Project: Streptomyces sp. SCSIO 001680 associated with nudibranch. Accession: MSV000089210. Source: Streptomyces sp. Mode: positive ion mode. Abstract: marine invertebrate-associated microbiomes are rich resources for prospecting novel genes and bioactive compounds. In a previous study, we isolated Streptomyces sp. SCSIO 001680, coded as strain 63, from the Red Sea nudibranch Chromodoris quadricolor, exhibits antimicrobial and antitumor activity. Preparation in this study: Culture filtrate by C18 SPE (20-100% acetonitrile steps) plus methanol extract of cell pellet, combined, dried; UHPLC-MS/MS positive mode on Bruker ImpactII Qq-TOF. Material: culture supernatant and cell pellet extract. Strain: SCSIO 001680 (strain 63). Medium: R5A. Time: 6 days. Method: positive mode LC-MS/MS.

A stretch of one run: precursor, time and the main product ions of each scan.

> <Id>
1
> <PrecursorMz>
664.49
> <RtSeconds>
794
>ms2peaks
m/z: 523.48 Int.: 100
m/z: 664.49 Int.: 24
m/z: 95.17 Int.: 22
m/z: 109.18 Int.: 14
m/z: 81.16 Int.: 12
m/z: 123.19 Int.: 11
m/z: 85.19 Int.: 10
m/z: 97.18 Int.: 10
m/z: 83.18 Int.: 9
m/z: 111.19 Int.: 8
m/z: 137.20 Int.: 8
m/z: 254.28 Int.: 6
m/z: 71.19 Int.: 6
m/z: 268.29 Int.: 5
$$$$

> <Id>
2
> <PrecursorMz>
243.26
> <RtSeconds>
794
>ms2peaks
m/z: 243.26 Int.: 100
m/z: 85.19 Int.: 13
m/z: 103.15 Int.: 12
m/z: 71.19 Int.: 9
m/z: 95.17 Int.: 7
m/z: 187.21 Int.: 7
m/z: 97.18 Int.: 6
m/z: 139.17 Int.: 6
m/z: 81.16 Int.: 4
m/z: 117.16 Int.: 4
m/z: 111.16 Int.: 3
$$$$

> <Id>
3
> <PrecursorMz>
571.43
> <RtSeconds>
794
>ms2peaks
m/z: 355.27 Int.: 100
m/z: 161.15 Int.: 99
m/z: 571.43 Int.: 87
m/z: 115.16 Int.: 74
m/z: 144.13 Int.: 69
m/z: 98.14 Int.: 63
m/z: 130.12 Int.: 57
m/z: 373.28 Int.: 48
m/z: 84.14 Int.: 30
m/z: 337.27 Int.: 12
m/z: 341.26 Int.: 12
m/z: 97.16 Int.: 8
m/z: 212.24 Int.: 8
m/z: 195.22 Int.: 7
$$$$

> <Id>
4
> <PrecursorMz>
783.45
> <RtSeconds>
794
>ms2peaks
m/z: 263.19 Int.: 100
m/z: 137.12 Int.: 64
m/z: 331.21 Int.: 36
m/z: 109.14 Int.: 25
m/z: 783.45 Int.: 25
m/z: 179.16 Int.: 25
m/z: 123.15 Int.: 24
m/z: 407.22 Int.: 24
m/z: 139.14 Int.: 23
m/z: 721.45 Int.: 23
m/z: 149.15 Int.: 20
m/z: 363.23 Int.: 18
m/z: 153.11 Int.: 17
m/z: 151.13 Int.: 17
$$$$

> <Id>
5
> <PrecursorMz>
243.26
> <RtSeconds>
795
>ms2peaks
m/z: 243.26 Int.: 100
m/z: 85.19 Int.: 16
m/z: 103.15 Int.: 11
m/z: 71.19 Int.: 10
m/z: 95.17 Int.: 7
m/z: 187.22 Int.: 7
m/z: 173.20 Int.: 6
m/z: 223.24 Int.: 6
m/z: 81.16 Int.: 6
m/z: 125.16 Int.: 5
m/z: 97.18 Int.: 5
m/z: 139.17 Int.: 4
m/z: 153.18 Int.: 4
m/z: 117.16 Int.: 4
$$$$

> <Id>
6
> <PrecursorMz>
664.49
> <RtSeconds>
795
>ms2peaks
m/z: 523.47 Int.: 100
m/z: 664.49 Int.: 22
m/z: 95.17 Int.: 16
m/z: 109.18 Int.: 12
m/z: 81.16 Int.: 9
m/z: 123.19 Int.: 8
m/z: 97.18 Int.: 8
m/z: 85.19 Int.: 7
m/z: 111.19 Int.: 6
m/z: 83.18 Int.: 6
m/z: 254.28 Int.: 5
m/z: 137.20 Int.: 5
m/z: 71.19 Int.: 5
m/z: 268.29 Int.: 4
$$$$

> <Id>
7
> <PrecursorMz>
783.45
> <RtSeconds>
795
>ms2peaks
m/z: 263.19 Int.: 100
m/z: 137.12 Int.: 63
m/z: 331.21 Int.: 39
m/z: 179.16 Int.: 26
m/z: 123.15 Int.: 25
m/z: 783.45 Int.: 25
m/z: 721.45 Int.: 24
m/z: 109.14 Int.: 24
m/z: 407.22 Int.: 23
m/z: 139.14 Int.: 21
m/z: 149.15 Int.: 20
m/z: 363.23 Int.: 19
m/z: 625.37 Int.: 18
m/z: 153.11 Int.: 18
$$$$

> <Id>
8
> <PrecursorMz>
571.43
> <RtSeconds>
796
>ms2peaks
m/z: 161.15 Int.: 100
m/z: 571.43 Int.: 93
m/z: 355.27 Int.: 87
m/z: 130.12 Int.: 83
m/z: 115.16 Int.: 75
m/z: 144.13 Int.: 69
m/z: 98.14 Int.: 62
m/z: 373.28 Int.: 44
m/z: 341.26 Int.: 40
m/z: 84.14 Int.: 31
m/z: 337.27 Int.: 13
m/z: 97.16 Int.: 10
m/z: 195.22 Int.: 9
m/z: 121.17 Int.: 6
$$$$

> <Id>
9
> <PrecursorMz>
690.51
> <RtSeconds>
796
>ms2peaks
m/z: 549.49 Int.: 100
m/z: 690.51 Int.: 33
m/z: 95.17 Int.: 25
m/z: 109.18 Int.: 15
m/z: 81.16 Int.: 13
m/z: 97.18 Int.: 11
m/z: 123.19 Int.: 10
m/z: 83.18 Int.: 10
m/z: 111.19 Int.: 9
m/z: 268.29 Int.: 8
m/z: 263.19 Int.: 7
m/z: 331.21 Int.: 7
m/z: 137.20 Int.: 6
m/z: 135.18 Int.: 6
$$$$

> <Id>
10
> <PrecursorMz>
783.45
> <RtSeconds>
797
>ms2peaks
m/z: 263.19 Int.: 100
m/z: 137.12 Int.: 64
m/z: 331.21 Int.: 37
m/z: 179.16 Int.: 32
m/z: 109.14 Int.: 26
m/z: 123.15 Int.: 26
m/z: 721.45 Int.: 25
m/z: 407.22 Int.: 24
m/z: 139.14 Int.: 24
m/z: 783.45 Int.: 22
m/z: 149.15 Int.: 20
m/z: 363.23 Int.: 18
m/z: 153.11 Int.: 17
m/z: 625.37 Int.: 16
$$$$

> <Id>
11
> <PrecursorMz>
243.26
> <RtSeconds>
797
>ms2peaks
m/z: 243.26 Int.: 100
m/z: 85.19 Int.: 15
m/z: 103.15 Int.: 12
m/z: 89.15 Int.: 11
m/z: 71.19 Int.: 8
m/z: 95.17 Int.: 8
m/z: 187.22 Int.: 7
m/z: 97.18 Int.: 6
m/z: 81.16 Int.: 6
m/z: 153.18 Int.: 5
m/z: 135.18 Int.: 4
m/z: 125.16 Int.: 4
m/z: 109.18 Int.: 3
m/z: 121.17 Int.: 3
$$$$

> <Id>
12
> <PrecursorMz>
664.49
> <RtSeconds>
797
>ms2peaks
m/z: 523.47 Int.: 100
m/z: 664.49 Int.: 23
m/z: 95.17 Int.: 18
m/z: 109.18 Int.: 12
m/z: 81.16 Int.: 10
m/z: 85.19 Int.: 9
m/z: 97.18 Int.: 9
m/z: 123.19 Int.: 8
m/z: 83.18 Int.: 8
m/z: 111.19 Int.: 6
m/z: 137.20 Int.: 6
m/z: 254.28 Int.: 6
m/z: 71.19 Int.: 5
m/z: 268.29 Int.: 4
$$$$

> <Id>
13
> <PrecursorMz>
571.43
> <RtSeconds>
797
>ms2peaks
m/z: 130.12 Int.: 100
m/z: 341.26 Int.: 54
m/z: 571.43 Int.: 53
m/z: 161.15 Int.: 48
m/z: 355.27 Int.: 39
m/z: 115.16 Int.: 37
m/z: 144.13 Int.: 32
m/z: 84.13 Int.: 31
m/z: 98.14 Int.: 31
m/z: 359.27 Int.: 25
m/z: 373.28 Int.: 16
m/z: 324.24 Int.: 10
m/z: 195.22 Int.: 9
m/z: 101.15 Int.: 6
$$$$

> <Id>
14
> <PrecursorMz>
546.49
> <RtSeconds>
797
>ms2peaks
m/z: 546.49 Int.: 100
m/z: 176.12 Int.: 12
m/z: 528.48 Int.: 12
m/z: 95.17 Int.: 7
m/z: 137.20 Int.: 7
m/z: 123.19 Int.: 5
m/z: 109.18 Int.: 5
m/z: 191.22 Int.: 4
m/z: 149.19 Int.: 4
m/z: 172.13 Int.: 3
$$$$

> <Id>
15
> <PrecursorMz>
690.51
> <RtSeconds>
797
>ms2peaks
m/z: 549.49 Int.: 100
m/z: 690.50 Int.: 41
m/z: 95.17 Int.: 21
m/z: 109.18 Int.: 16
m/z: 81.16 Int.: 12
m/z: 97.18 Int.: 11
m/z: 263.19 Int.: 11
m/z: 123.19 Int.: 10
m/z: 268.29 Int.: 9
m/z: 111.19 Int.: 8
m/z: 121.17 Int.: 8
m/z: 135.18 Int.: 8
m/z: 137.20 Int.: 7
m/z: 331.21 Int.: 6
$$$$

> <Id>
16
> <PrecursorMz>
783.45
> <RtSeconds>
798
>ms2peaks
m/z: 263.19 Int.: 100
m/z: 137.12 Int.: 67
m/z: 331.21 Int.: 37
m/z: 123.15 Int.: 28
m/z: 179.16 Int.: 27
m/z: 783.45 Int.: 25
m/z: 109.14 Int.: 25
m/z: 721.45 Int.: 24
m/z: 139.14 Int.: 24
m/z: 407.22 Int.: 23
m/z: 149.15 Int.: 22
m/z: 153.11 Int.: 20
m/z: 625.37 Int.: 17
m/z: 99.13 Int.: 17
$$$$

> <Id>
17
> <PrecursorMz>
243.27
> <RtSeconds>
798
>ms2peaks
m/z: 243.26 Int.: 100
m/z: 85.19 Int.: 15
m/z: 103.15 Int.: 12
m/z: 117.16 Int.: 7
m/z: 71.19 Int.: 6
m/z: 95.17 Int.: 6
m/z: 187.22 Int.: 6
m/z: 139.17 Int.: 5
m/z: 153.18 Int.: 4
m/z: 109.18 Int.: 4
m/z: 205.24 Int.: 4
m/z: 167.19 Int.: 2
$$$$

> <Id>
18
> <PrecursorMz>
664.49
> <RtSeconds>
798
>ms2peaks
m/z: 523.48 Int.: 100
m/z: 664.49 Int.: 23
m/z: 95.17 Int.: 19
m/z: 109.18 Int.: 11
m/z: 81.16 Int.: 10
m/z: 123.19 Int.: 9
m/z: 85.19 Int.: 9
m/z: 97.18 Int.: 8
m/z: 83.18 Int.: 7
m/z: 254.28 Int.: 6
m/z: 111.19 Int.: 6
m/z: 137.20 Int.: 6
m/z: 71.19 Int.: 5
m/z: 268.29 Int.: 5
$$$$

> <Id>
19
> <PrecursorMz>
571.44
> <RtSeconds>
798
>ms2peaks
m/z: 130.12 Int.: 100
m/z: 341.26 Int.: 50
m/z: 571.43 Int.: 41
m/z: 161.15 Int.: 30
m/z: 84.14 Int.: 29
m/z: 355.27 Int.: 25
m/z: 115.16 Int.: 23
m/z: 359.27 Int.: 20
m/z: 98.14 Int.: 18
m/z: 373.28 Int.: 11
m/z: 324.24 Int.: 11
m/z: 195.22 Int.: 8
$$$$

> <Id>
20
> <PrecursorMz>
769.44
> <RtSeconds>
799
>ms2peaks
m/z: 263.19 Int.: 100
m/z: 137.12 Int.: 86
m/z: 249.18 Int.: 74
m/z: 769.43 Int.: 66
m/z: 179.16 Int.: 51
m/z: 707.43 Int.: 47
m/z: 109.14 Int.: 41
m/z: 149.12 Int.: 40
m/z: 99.13 Int.: 39
m/z: 123.15 Int.: 38
m/z: 643.38 Int.: 34
m/z: 135.14 Int.: 30
m/z: 139.14 Int.: 30
m/z: 349.22 Int.: 29
$$$$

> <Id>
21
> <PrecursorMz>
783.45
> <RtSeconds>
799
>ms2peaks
m/z: 263.19 Int.: 100
m/z: 137.12 Int.: 66
m/z: 331.21 Int.: 38
m/z: 179.16 Int.: 29
m/z: 109.14 Int.: 26
m/z: 123.15 Int.: 26
m/z: 721.45 Int.: 24
m/z: 783.45 Int.: 24
m/z: 407.22 Int.: 23
m/z: 139.14 Int.: 21
m/z: 149.15 Int.: 19
m/z: 153.11 Int.: 18
m/z: 363.23 Int.: 18
m/z: 151.13 Int.: 16
$$$$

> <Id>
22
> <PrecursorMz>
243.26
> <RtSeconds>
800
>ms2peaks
m/z: 243.26 Int.: 100
m/z: 85.19 Int.: 15
m/z: 103.16 Int.: 13
m/z: 71.18 Int.: 7
m/z: 117.16 Int.: 6
m/z: 97.15 Int.: 5
m/z: 187.21 Int.: 5
m/z: 149.19 Int.: 4
$$$$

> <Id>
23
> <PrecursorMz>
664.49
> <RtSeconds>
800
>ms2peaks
m/z: 523.47 Int.: 100
m/z: 664.49 Int.: 23
m/z: 95.17 Int.: 19
m/z: 109.18 Int.: 13
m/z: 81.16 Int.: 10
m/z: 97.18 Int.: 10
m/z: 85.19 Int.: 9
m/z: 123.19 Int.: 9
m/z: 83.18 Int.: 8
m/z: 111.19 Int.: 8
m/z: 137.20 Int.: 7
m/z: 254.28 Int.: 6
m/z: 268.29 Int.: 5
$$$$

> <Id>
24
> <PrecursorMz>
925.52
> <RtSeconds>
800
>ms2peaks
m/z: 863.51 Int.: 100
m/z: 925.54 Int.: 79
m/z: 907.50 Int.: 14
m/z: 845.50 Int.: 11
m/z: 699.41 Int.: 4
$$$$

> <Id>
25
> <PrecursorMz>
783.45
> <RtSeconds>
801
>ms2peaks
m/z: 263.19 Int.: 100
m/z: 137.12 Int.: 69
m/z: 331.21 Int.: 38
m/z: 179.15 Int.: 29
m/z: 123.15 Int.: 28
m/z: 783.45 Int.: 26
m/z: 109.14 Int.: 25
m/z: 407.22 Int.: 25
m/z: 721.45 Int.: 24
m/z: 139.14 Int.: 24
m/z: 149.15 Int.: 21
m/z: 153.11 Int.: 19
m/z: 363.23 Int.: 19
m/z: 125.16 Int.: 16
$$$$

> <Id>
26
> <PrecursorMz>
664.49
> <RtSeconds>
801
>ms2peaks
m/z: 523.47 Int.: 100
m/z: 664.49 Int.: 26
m/z: 95.17 Int.: 19
m/z: 109.18 Int.: 15
m/z: 81.16 Int.: 12
m/z: 123.19 Int.: 10
m/z: 97.18 Int.: 10
m/z: 111.19 Int.: 7
m/z: 137.20 Int.: 7
m/z: 254.28 Int.: 5
$$$$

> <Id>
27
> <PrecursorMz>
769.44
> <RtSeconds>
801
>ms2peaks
m/z: 263.19 Int.: 100
m/z: 769.43 Int.: 43
m/z: 123.11 Int.: 42
m/z: 317.19 Int.: 32
m/z: 707.43 Int.: 31
m/z: 137.12 Int.: 30
m/z: 179.16 Int.: 30
m/z: 349.22 Int.: 27
m/z: 109.18 Int.: 27
m/z: 149.15 Int.: 25
m/z: 643.38 Int.: 24
m/z: 611.36 Int.: 21
m/z: 99.13 Int.: 21
m/z: 393.20 Int.: 21
$$$$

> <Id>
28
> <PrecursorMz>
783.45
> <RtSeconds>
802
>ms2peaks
m/z: 263.19 Int.: 100
m/z: 137.12 Int.: 68
m/z: 331.21 Int.: 36
m/z: 179.16 Int.: 28
m/z: 109.14 Int.: 27
m/z: 123.15 Int.: 26
m/z: 783.45 Int.: 25
m/z: 139.14 Int.: 24
m/z: 721.45 Int.: 23
m/z: 407.22 Int.: 23
m/z: 149.15 Int.: 21
m/z: 153.11 Int.: 19
m/z: 151.13 Int.: 17
m/z: 99.13 Int.: 17
$$$$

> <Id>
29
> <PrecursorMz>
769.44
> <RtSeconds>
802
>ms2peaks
m/z: 263.19 Int.: 100
m/z: 769.43 Int.: 40
m/z: 123.11 Int.: 38
m/z: 317.19 Int.: 37
m/z: 179.16 Int.: 35
m/z: 349.22 Int.: 31
m/z: 707.43 Int.: 29
m/z: 109.18 Int.: 27
m/z: 137.12 Int.: 27
m/z: 643.38 Int.: 25
m/z: 393.20 Int.: 23
m/z: 149.15 Int.: 21
m/z: 125.16 Int.: 20
m/z: 99.13 Int.: 20
$$$$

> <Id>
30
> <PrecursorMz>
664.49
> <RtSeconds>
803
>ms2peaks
m/z: 523.47 Int.: 100
m/z: 664.49 Int.: 24
m/z: 95.17 Int.: 19
m/z: 109.18 Int.: 13
m/z: 81.16 Int.: 10
m/z: 85.19 Int.: 10
m/z: 123.19 Int.: 9
m/z: 97.18 Int.: 8
m/z: 111.19 Int.: 7
m/z: 137.20 Int.: 6
m/z: 254.28 Int.: 6
m/z: 268.29 Int.: 5
$$$$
